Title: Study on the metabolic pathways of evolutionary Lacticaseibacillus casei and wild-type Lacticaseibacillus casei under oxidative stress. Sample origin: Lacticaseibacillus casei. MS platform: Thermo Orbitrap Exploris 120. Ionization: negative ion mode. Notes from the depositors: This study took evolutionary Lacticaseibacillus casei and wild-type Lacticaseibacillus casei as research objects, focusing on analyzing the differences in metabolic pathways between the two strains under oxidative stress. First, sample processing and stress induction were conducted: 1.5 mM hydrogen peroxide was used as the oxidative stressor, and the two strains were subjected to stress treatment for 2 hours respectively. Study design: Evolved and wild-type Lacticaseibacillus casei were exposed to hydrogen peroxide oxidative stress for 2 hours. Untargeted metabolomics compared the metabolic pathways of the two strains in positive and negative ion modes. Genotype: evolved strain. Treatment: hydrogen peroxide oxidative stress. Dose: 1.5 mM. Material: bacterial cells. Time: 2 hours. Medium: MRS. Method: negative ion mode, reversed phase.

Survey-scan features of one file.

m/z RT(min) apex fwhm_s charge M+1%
399.095 0.65 2.1e7 2 1 16
383.100 0.65 1.5e7 3 1 16
353.089 0.65 1.4e7 3 1 15
390.900 0.65 9.2e6 3 - -
88.988 0.65 7.6e6 2 - -
180.059 0.65 6.6e6 8 - -
398.098 0.65 5.2e6 2 - -
98.974 0.65 3.9e6 4 - -
439.086 0.66 1.0e8 2 1 14
537.063 0.66 4.9e7 2 1 15
135.030 0.66 2.7e7 3 1 4
369.084 0.66 2.1e7 2 1 13
278.011 0.66 1.5e7 2 - -
339.074 0.66 1.4e7 2 1 12
635.040 0.66 7.0e6 2 1 19
368.088 0.66 6.0e6 2 - -
402.011 0.66 4.5e6 2 - -
233.007 0.66 4.4e6 2 - -
352.093 0.66 4.3e6 2 - -
304.034 0.66 4.2e6 2 - -
377.085 0.66 2.8e7 3 1 12
354.061 0.66 1.1e7 5 - -
180.034 0.66 5.5e6 2 - -
657.021 0.66 5.0e6 2 - -
397.079 0.66 4.4e6 2 - -
309.063 0.66 4.4e6 2 - -
132.946 0.67 1.3e7 3 - -
245.043 0.67 7.8e6 5 - -
387.114 0.67 7.5e6 3 1 16
138.971 0.67 3.8e6 2 - -
367.069 0.67 3.8e6 2 - -
194.937 0.67 1.2e7 3 - -
195.992 0.67 6.1e6 3 - -
330.050 0.67 5.5e6 5 1 36
163.025 0.67 5.1e6 4 - -
210.008 0.67 5.1e6 2 - -
134.943 0.67 4.8e6 3 - -
337.058 0.67 4.1e6 2 - -
149.009 0.68 1.8e7 2 1 4
105.019 0.69 2.8e7 2 - -
149.046 0.69 1.3e7 2 1 5
216.919 0.69 5.5e6 2 - -
421.006 0.69 4.8e6 2 - -
372.082 0.69 3.9e6 1 - -
207.015 0.69 3.1e7 3 1 7
323.029 0.69 1.3e7 2 1 10
274.105 0.69 1.1e7 2 1 11
101.024 0.69 8.1e6 4 - -
420.023 0.69 4.6e6 1 - -
322.045 0.70 1.5e7 2 1 9
260.089 0.70 3.8e6 2 1 13
75.009 0.71 8.6e6 2 - -
216.099 0.71 4.1e6 2 1 8
193.035 0.71 4.4e7 2 1 6
346.056 0.71 1.2e7 3 1 11
278.125 0.71 1.0e7 2 1 11
119.035 0.71 9.0e6 4 - -
231.099 0.71 5.9e6 2 1 11
362.051 0.71 5.8e6 2 1 10
215.067 0.71 5.3e6 2 - -
242.078 0.71 4.6e6 2 1 12
572.232 0.71 3.7e6 2 1 24
376.103 0.71 3.7e6 2 1 12
133.014 0.72 3.6e7 3 1 5
185.057 0.72 4.8e6 3 1 11
75.009 0.72 7.9e6 2 - -
112.986 0.73 3.7e6 3 - -
103.004 0.74 4.4e6 3 - -
277.033 0.76 3.6e7 4 1 7
216.919 0.76 1.3e7 3 - -
96.960 0.76 3.0e8 5 - -
96.970 0.76 8.9e7 3 - -
98.956 0.76 1.4e7 5 - -
194.937 0.76 1.3e7 4 - -
78.959 0.76 9.9e6 3 - -
277.024 0.76 9.8e6 3 1 10
232.883 0.76 6.5e6 5 - -
439.075 0.76 4.4e6 4 1 15
216.909 0.77 2.3e7 4 - -
194.928 0.78 2.5e7 4 - -
119.035 0.78 6.6e6 3 - -
96.963 0.79 5.0e6 1 1 10
191.020 0.79 6.2e8 6 1 7
111.009 0.79 3.1e7 6 1 6
173.009 0.79 8.2e6 7 1 8
75.009 0.79 5.8e6 1 - -
326.943 0.79 3.8e6 5 - -
288.987 0.80 2.9e7 4 1 8
310.969 0.80 1.4e7 5 1 10
240.018 0.80 9.0e6 6 1 6
323.029 0.82 1.6e7 3 1 10
420.995 0.82 3.8e6 3 1 14
515.056 0.83 3.7e6 3 - -
75.009 0.83 5.9e6 2 - -
89.024 0.85 1.4e8 1 1 7
78.959 0.85 4.2e6 3 - -
87.009 0.85 6.4e6 15 - -
133.014 0.85 6.3e6 3 - -
101.024 0.85 5.5e6 3 - -
75.009 0.87 5.1e6 2 - -
89.024 0.87 2.9e8 3 1 3
269.088 0.87 2.9e7 4 1 11
201.038 0.87 4.2e6 3 1 7
208.974 0.87 4.1e6 4 - -
87.009 0.89 6.1e6 3 - -
128.035 0.90 1.7e7 4 1 5
308.099 0.90 4.5e6 4 1 14
75.009 0.91 6.4e6 3 - -
103.004 0.92 1.1e7 3 1 4
322.044 0.93 1.9e7 1 1 9
242.078 0.94 4.6e6 1 - -
346.056 0.94 2.5e7 3 1 11
323.029 0.95 4.5e7 2 1 10
362.051 0.95 2.8e7 3 1 11
305.018 0.95 2.1e7 2 1 10
189.004 0.95 1.1e7 3 1 7
288.987 0.95 1.1e7 3 - -
460.017 0.95 4.0e6 3 - -
89.024 0.95 9.3e8 1 1 3
554.078 0.95 5.4e7 2 1 22
497.045 0.95 1.6e7 2 1 20
420.997 0.95 4.5e6 1 - -
191.020 0.96 3.1e9 2 1 7
111.009 0.96 1.9e8 2 1 5
515.056 0.96 1.0e8 2 1 16
538.083 0.96 5.0e7 2 1 20
173.009 0.96 4.8e7 2 1 7
87.009 0.96 1.9e7 3 - -
686.087 0.96 6.8e6 2 - -
670.092 0.96 6.1e6 2 1 24
444.022 0.96 4.2e6 3 - -
85.030 0.96 4.1e6 2 - -
647.065 0.96 4.1e6 1 - -
119.035 0.96 4.0e6 6 - -
89.024 0.96 9.8e8 2 1 3
129.019 0.96 1.0e7 2 - -
130.999 0.96 3.7e6 2 - -
435.958 0.97 6.0e6 3 - -
90.028 0.98 2.2e7 1 - -
405.029 0.98 1.3e7 3 1 17
421.003 0.98 4.6e6 2 - -
536.067 0.98 7.8e6 2 1 18
90.028 0.99 1.3e7 3 - -
151.026 1.00 7.0e6 2 - -
342.044 1.00 4.7e6 3 1 16
133.051 1.00 1.5e7 1 - -
128.035 1.01 4.3e8 2 1 6
257.078 1.01 2.8e7 2 1 11
96.970 1.01 1.3e7 3 - -
279.060 1.01 9.0e6 2 1 11
226.012 1.01 8.4e6 2 1 7
308.099 1.01 3.2e7 3 1 12
473.083 1.01 5.7e6 3 1 15
133.051 1.02 4.3e7 2 1 6
96.960 1.02 2.9e7 8 - -
177.041 1.02 7.2e6 5 1 8
116.035 1.02 5.4e6 1 - -
372.105 1.02 4.8e7 2 1 16
377.120 1.02 4.4e6 2 1 22
341.039 1.02 4.3e6 2 - -
279.039 1.03 6.7e6 2 1 10
588.110 1.03 3.9e6 2 1 26
243.062 1.03 2.9e7 2 1 9
289.068 1.03 1.2e7 2 1 10
333.094 1.03 7.7e6 2 1 15
344.040 1.04 4.4e7 4 1 10
342.119 1.05 7.1e6 4 1 21
96.970 1.06 1.2e7 4 - -
321.049 1.06 5.5e6 4 1 10
101.024 1.06 4.7e6 3 - -
346.056 1.06 1.2e7 3 1 12
188.057 1.06 7.9e6 3 1 9
75.009 1.06 5.3e6 3 - -
258.146 1.06 3.7e6 2 1 9
88.988 1.07 7.4e6 2 - -
244.130 1.07 4.2e6 2 1 8
231.099 1.08 3.8e6 2 1 11
245.114 1.08 7.9e6 2 1 11
540.172 1.08 7.2e6 2 1 24
428.179 1.08 6.7e6 2 1 15
231.135 1.08 4.9e6 2 1 10
180.067 1.09 3.5e7 2 1 12
229.083 1.09 1.4e7 2 1 10
572.232 1.09 8.7e6 2 1 24
383.122 1.09 3.9e6 2 1 19
199.072 1.09 1.1e7 2 1 9
687.259 1.09 5.8e6 3 1 34
257.078 1.10 3.4e7 2 1 11
173.009 1.10 1.5e7 4 1 7
313.152 1.10 5.6e6 2 1 14
129.019 1.10 4.8e6 6 1 7
314.100 1.10 4.6e6 2 1 15
362.051 1.11 1.4e7 3 1 11
219.078 1.11 5.5e6 2 1 14
575.232 1.12 7.0e6 2 1 26
488.200 1.12 6.7e6 2 1 21
101.024 1.12 4.7e6 2 - -
292.140 1.12 3.5e7 2 1 12
241.083 1.12 2.3e7 2 1 10
202.109 1.12 5.5e6 2 1 10
